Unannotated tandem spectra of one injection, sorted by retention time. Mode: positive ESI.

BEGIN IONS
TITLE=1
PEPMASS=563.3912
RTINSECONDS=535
124.0502 8
147.0771 8
165.0869 11
207.0993 18
207.1332 100
215.1249 7
249.1463 20
251.1233 39
255.2265 6
267.1542 12
268.1635 9
309.2790 41
310.2810 10
561.3323 6
END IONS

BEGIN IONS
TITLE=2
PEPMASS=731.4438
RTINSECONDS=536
86.0964 3
184.0718 30
297.2779 3
337.1024 4
379.3130 12
415.2545 3
446.2101 3
560.3700 3
591.3113 3
631.3484 3
687.4372 4
688.4634 3
729.4432 6
731.4446 100
END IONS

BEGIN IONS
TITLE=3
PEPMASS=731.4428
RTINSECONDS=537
134.1197 3
171.1790 3
173.1285 2
177.1092 3
184.0723 20
184.1941 3
235.1312 2
337.1053 7
377.2994 3
415.2345 3
423.2037 3
729.4385 6
729.5062 4
731.4424 100
END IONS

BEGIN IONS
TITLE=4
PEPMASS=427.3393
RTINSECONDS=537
96.0854 7
121.1019 7
123.1115 7
133.1028 15
134.9800 7
145.1215 6
149.1301 9
159.1161 7
199.1340 7
205.1279 7
211.1496 8
239.1750 8
251.1752 6
427.3391 100
END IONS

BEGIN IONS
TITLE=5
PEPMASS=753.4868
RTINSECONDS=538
178.1168 3
184.0735 4
239.1500 5
323.0873 7
337.1021 5
357.2578 4
367.1084 4
401.2796 5
402.2745 2
445.3047 6
446.3104 3
732.5163 3
751.5566 3
753.4879 100
END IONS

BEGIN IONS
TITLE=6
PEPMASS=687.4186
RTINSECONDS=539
95.0851 5
175.1323 5
184.0760 5
261.1072 3
297.2781 6
391.2132 3
438.7877 4
447.2941 4
499.3661 4
505.3390 5
549.4837 4
685.4088 5
685.4672 13
687.4154 100
END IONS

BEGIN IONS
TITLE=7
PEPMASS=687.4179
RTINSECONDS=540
117.0948 3
125.0020 2
169.0253 4
201.0583 2
232.1388 2
264.2489 2
327.2289 5
333.2094 2
337.0574 5
549.4785 3
567.3497 2
684.4660 2
685.4636 10
687.4175 100
END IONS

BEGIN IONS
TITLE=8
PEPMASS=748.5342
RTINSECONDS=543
133.0861 25
169.0278 22
184.0720 100
239.1465 25
273.2441 11
277.2163 12
321.2437 12
467.3472 11
568.4507 12
570.4633 16
577.5072 12
731.4986 54
732.5059 35
745.4304 17
END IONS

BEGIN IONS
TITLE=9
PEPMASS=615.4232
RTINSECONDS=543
121.1030 7
125.0623 6
141.1697 6
169.0259 9
179.1328 5
211.0278 6
255.0187 5
317.1732 13
319.2206 6
378.2310 6
401.2896 6
595.5435 5
613.4179 36
615.4227 100
END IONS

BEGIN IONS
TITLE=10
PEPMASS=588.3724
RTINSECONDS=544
125.0129 2
153.0241 3
165.0176 11
190.9971 23
209.0068 54
210.0119 6
237.0024 100
238.0028 8
245.0373 2
255.0126 68
256.0141 4
305.2434 5
311.0767 10
585.4327 3
END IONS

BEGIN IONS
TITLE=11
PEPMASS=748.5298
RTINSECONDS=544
133.0876 10
183.2089 9
184.0717 100
185.1890 9
239.1464 11
273.2397 11
337.1014 10
467.3567 11
468.3447 10
731.5010 27
732.5139 9
733.5082 9
745.4664 10
746.4613 12
END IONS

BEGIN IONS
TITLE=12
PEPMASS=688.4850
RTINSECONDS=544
117.0880 58
175.1362 38
186.1217 72
213.1629 27
233.1719 33
291.2076 35
349.2597 27
389.2496 51
447.2952 58
523.3876 28
550.4974 32
685.4100 39
685.4628 98
686.4546 100
END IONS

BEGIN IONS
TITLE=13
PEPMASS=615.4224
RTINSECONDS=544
127.0738 8
151.1103 7
177.1236 10
203.0192 10
239.0164 11
277.1591 7
285.0234 13
317.1762 12
319.1761 8
337.1027 19
427.3662 11
613.3843 9
613.4301 39
615.4193 100
END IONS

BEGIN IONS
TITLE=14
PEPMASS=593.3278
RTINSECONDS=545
113.0645 9
157.1232 13
239.0070 10
239.1470 12
411.3522 12
425.2099 12
481.2000 23
537.2618 25
538.2695 19
539.2639 10
591.3235 21
591.4087 20
591.4917 10
593.3256 100
END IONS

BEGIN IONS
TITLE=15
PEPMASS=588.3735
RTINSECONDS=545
121.0992 9
163.0033 5
180.1074 5
188.0986 5
190.9980 17
209.0057 36
237.0016 100
238.0046 14
239.0047 8
255.0117 92
305.2412 9
359.2569 7
384.2413 7
585.3804 5
END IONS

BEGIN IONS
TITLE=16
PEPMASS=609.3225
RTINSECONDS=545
185.1330 12
209.0784 11
261.1372 14
277.1837 15
309.2744 18
327.2260 74
328.2245 17
365.1535 11
411.3710 10
441.1349 11
497.2013 24
553.2560 19
607.4468 20
609.3298 100
END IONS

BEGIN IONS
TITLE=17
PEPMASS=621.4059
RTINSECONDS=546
211.0253 14
239.0157 30
267.0801 15
279.0493 13
285.0206 12
286.0200 15
323.1535 10
337.1059 74
338.1063 22
357.2652 26
359.2689 11
419.2191 12
619.4517 22
621.4067 100
END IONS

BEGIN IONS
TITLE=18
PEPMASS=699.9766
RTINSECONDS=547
117.0906 14
175.1324 22
184.0735 100
233.1709 24
244.1691 14
291.2137 13
337.1043 18
351.0699 19
367.0691 15
369.0790 17
429.2781 19
505.3401 25
687.4707 18
699.9797 86
END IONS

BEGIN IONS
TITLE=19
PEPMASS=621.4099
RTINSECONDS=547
235.0310 12
239.0236 9
267.0839 15
285.0194 14
291.1894 9
295.2217 10
313.2339 24
337.0988 47
338.0971 14
357.2532 20
567.2751 12
618.4302 10
619.4240 18
621.4053 100
END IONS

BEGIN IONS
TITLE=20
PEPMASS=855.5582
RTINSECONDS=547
99.0770 11
133.0845 11
177.1106 12
184.0774 19
231.1679 11
337.1028 17
365.3604 12
469.3123 12
495.2456 11
699.4789 12
852.5530 12
853.4326 11
853.5605 24
855.5534 100
END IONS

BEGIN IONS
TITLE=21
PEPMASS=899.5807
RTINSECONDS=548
157.1194 11
277.2205 11
283.2593 23
309.1983 15
383.2255 18
419.2648 11
555.3340 15
557.3300 11
563.3759 12
649.3093 11
896.4606 11
896.6472 11
897.7202 11
899.5800 100
END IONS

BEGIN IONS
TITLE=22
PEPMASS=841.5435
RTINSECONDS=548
133.0841 10
191.0703 10
257.2616 9
267.1591 9
323.1468 8
407.2126 8
469.3162 8
481.3521 8
497.3591 19
499.3712 10
838.6003 8
839.5366 19
839.5831 17
841.5406 100
END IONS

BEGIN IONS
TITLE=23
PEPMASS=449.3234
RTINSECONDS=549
93.0683 7
111.0779 7
123.0893 8
139.1079 8
189.1572 8
205.1589 7
210.1480 7
268.2169 7
270.2329 8
285.2221 8
288.1932 7
339.0665 10
367.3251 10
449.3225 100
END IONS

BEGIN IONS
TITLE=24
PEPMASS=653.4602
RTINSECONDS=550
145.0861 5
203.1316 9
278.9891 12
279.1750 6
335.0480 6
337.1024 100
338.1074 29
409.1245 6
465.1803 5
577.3229 6
650.5105 5
651.3277 8
651.4045 8
651.4497 8
END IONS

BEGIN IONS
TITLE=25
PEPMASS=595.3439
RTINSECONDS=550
139.1071 1
183.0275 1
199.1348 1
297.2751 1
465.2097 4
466.2097 1
483.2166 2
521.2800 1
539.2830 15
540.2870 4
541.2933 3
593.3215 2
593.4459 1
595.3449 100
END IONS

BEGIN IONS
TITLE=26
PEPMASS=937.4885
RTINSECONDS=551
161.1122 3
326.1642 3
364.1878 3
365.1376 6
466.3194 3
513.3506 3
595.3434 100
596.3466 35
597.3494 10
599.3517 4
623.3405 3
921.6345 11
922.6261 5
935.6201 4
END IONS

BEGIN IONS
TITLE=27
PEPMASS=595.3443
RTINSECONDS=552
139.1166 2
199.1348 2
257.0283 4
258.0322 5
259.0370 4
465.2070 7
466.2121 2
483.2235 2
493.2798 2
539.2833 15
540.2775 4
541.3054 2
593.3296 4
595.3451 100
END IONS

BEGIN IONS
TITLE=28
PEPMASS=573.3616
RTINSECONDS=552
165.0155 10
167.0334 18
171.0268 45
183.0294 17
197.0085 12
211.0212 32
229.0371 6
239.0180 33
243.0136 15
253.0706 10
257.0270 100
258.0287 8
571.3335 6
571.3868 7
END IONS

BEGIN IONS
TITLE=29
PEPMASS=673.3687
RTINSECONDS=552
279.1195 9
323.0710 5
352.1418 6
407.2036 75
408.2062 14
487.1615 6
543.2297 11
544.2404 7
561.2328 7
617.3006 20
619.4634 6
671.3334 7
671.4656 7
673.3690 100
END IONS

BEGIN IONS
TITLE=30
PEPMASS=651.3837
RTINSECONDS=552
95.0880 9
204.9869 5
207.0035 16
211.0899 8
232.9799 18
260.9812 6
278.9896 100
279.9930 7
297.0011 18
335.0560 16
336.0463 6
337.1018 60
338.1046 14
409.1265 14
END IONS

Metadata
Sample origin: Homo sapiens
Acquired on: maXis
Study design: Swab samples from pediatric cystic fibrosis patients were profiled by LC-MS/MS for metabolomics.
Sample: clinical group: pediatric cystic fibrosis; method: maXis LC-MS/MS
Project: Pediatric CF samples
MassIVE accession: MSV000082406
